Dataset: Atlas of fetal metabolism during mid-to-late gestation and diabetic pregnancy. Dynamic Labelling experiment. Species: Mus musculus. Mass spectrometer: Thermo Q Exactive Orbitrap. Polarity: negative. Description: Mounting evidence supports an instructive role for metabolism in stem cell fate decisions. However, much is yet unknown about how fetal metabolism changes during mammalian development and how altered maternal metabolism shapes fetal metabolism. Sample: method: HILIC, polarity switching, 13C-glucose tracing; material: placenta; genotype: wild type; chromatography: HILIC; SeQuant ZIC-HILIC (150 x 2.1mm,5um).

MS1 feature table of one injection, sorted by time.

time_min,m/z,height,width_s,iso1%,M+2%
23.08,181.0606,1.1e4,126,-,-
23.08,141.0656,9.9e3,60,-,-
23.14,235.1806,8.5e4,16,-,-
23.14,484.8781,8.4e4,23,28,21
23.14,191.0186,5.7e4,40,18,-
23.14,331.2665,5.4e4,80,-,-
23.14,388.8907,4.8e4,30,-,-
23.14,108.0205,3.7e4,20,-,-
23.14,94.9823,2.0e4,27,-,-
23.14,357.8830,1.6e4,87,-,-
23.14,166.0452,1.5e4,123,-,-
23.19,510.8744,4.4e4,33,-,-
23.19,136.9416,4.1e4,36,-,-
23.19,248.9725,3.9e4,20,-,-
23.19,343.0624,3.4e4,43,-,-
23.19,411.0884,3.0e4,43,-,-
23.19,96.9587,2.2e4,488,-,-
23.19,466.8675,2.0e4,20,-,-
23.19,562.8549,1.9e4,23,-,-
23.19,132.8664,1.9e4,13,-,-
23.19,127.8959,1.3e4,26,-,-
23.19,246.0564,1.1e4,56,-,-
23.19,134.8636,9.8e3,16,-,-
23.25,163.1115,2.1e5,13,-,-
23.25,123.9006,8.2e4,33,-,-
23.25,125.8989,3.0e4,30,-,-
23.25,127.9468,2.9e4,40,-,-
23.25,588.8518,2.5e4,40,-,-
23.25,474.8408,2.2e4,26,-,-
23.25,183.0803,1.8e4,13,-,-
23.25,354.9200,1.5e4,276,-,-
23.25,414.8747,1.5e4,30,-,-
23.25,492.8641,1.5e4,26,-,-
23.25,395.8676,1.5e4,33,-,-
23.25,174.9456,1.4e4,30,-,-
23.25,155.0005,1.3e4,60,-,-
23.25,436.8560,1.3e4,130,-,-
23.25,606.8626,8.9e3,16,-,-
23.30,336.8975,1.7e5,80,23,13
23.30,96.9760,8.6e4,976,-,-
23.30,396.8639,4.7e4,57,32,-
23.30,432.8974,2.5e4,43,-,-
23.30,108.0553,1.2e4,221,-,-
23.30,234.9129,1.2e4,20,-,-
23.30,177.0770,1.1e4,140,-,-
23.30,140.0090,9.8e3,47,-,-
23.36,114.9349,1.6e5,40,-,-
23.36,116.9330,6.1e4,53,-,-
23.36,186.5171,3.5e4,36,-,-
23.36,187.5148,1.5e4,36,-,-
23.36,511.8741,1.1e4,30,-,-
23.36,238.8691,8.8e3,36,-,-
23.41,137.9391,1.6e5,103,-,-
23.41,396.0244,5.1e4,97,-,-
23.41,335.9011,4.3e4,83,-,-
23.41,184.9367,3.2e4,117,-,-
23.41,398.0199,2.1e4,80,-,-
23.41,186.9320,1.4e4,130,-,-
23.41,240.8699,1.2e4,63,-,-
23.47,139.9367,2.0e4,113,-,-
23.47,105.9346,1.9e4,57,-,-
23.47,166.0460,1.6e4,57,-,-
23.47,292.0614,1.2e4,50,-,-
23.52,109.9406,2.8e4,117,-,-
23.52,111.9361,1.2e4,124,-,-
23.52,418.8458,9.4e3,33,-,-
23.69,180.0323,5.7e4,110,-,-
23.69,131.0349,1.3e4,74,-,-
23.69,461.8563,9.1e3,127,-,-
23.75,124.0059,3.6e4,204,-,-
23.75,152.0373,1.9e4,47,-,-
23.80,518.8473,1.2e4,103,-,-
23.80,96.0553,1.1e4,188,-,-
23.80,278.1869,9.0e3,198,-,-
23.85,440.8709,4.3e4,194,34,-
23.85,540.8293,1.3e4,170,-,-
23.85,462.9954,1.2e4,50,-,-
23.91,403.0286,4.7e4,54,19,77
23.91,306.9716,4.0e4,60,-,-
23.91,387.0184,9.2e3,23,-,-
23.97,308.9720,3.0e4,57,-,-
24.08,385.0181,1.1e4,53,-,-
24.19,439.8745,2.5e4,170,-,-
24.52,108.0204,1.6e4,47,-,-
24.69,483.8811,1.3e4,171,-,-
24.75,424.9115,9.9e3,144,-,-
24.75,405.9042,9.0e3,141,-,-
24.97,145.0503,1.9e4,33,-,-
24.97,166.0456,1.6e4,44,-,-
25.03,345.9376,9.4e3,127,-,-
25.53,131.0346,1.2e4,141,-,-
25.64,166.0457,1.5e4,30,-,-
25.87,125.8989,8.9e3,54,-,-
27.21,166.0453,1.8e4,50,-,-
27.38,167.0525,1.8e4,288,-,-
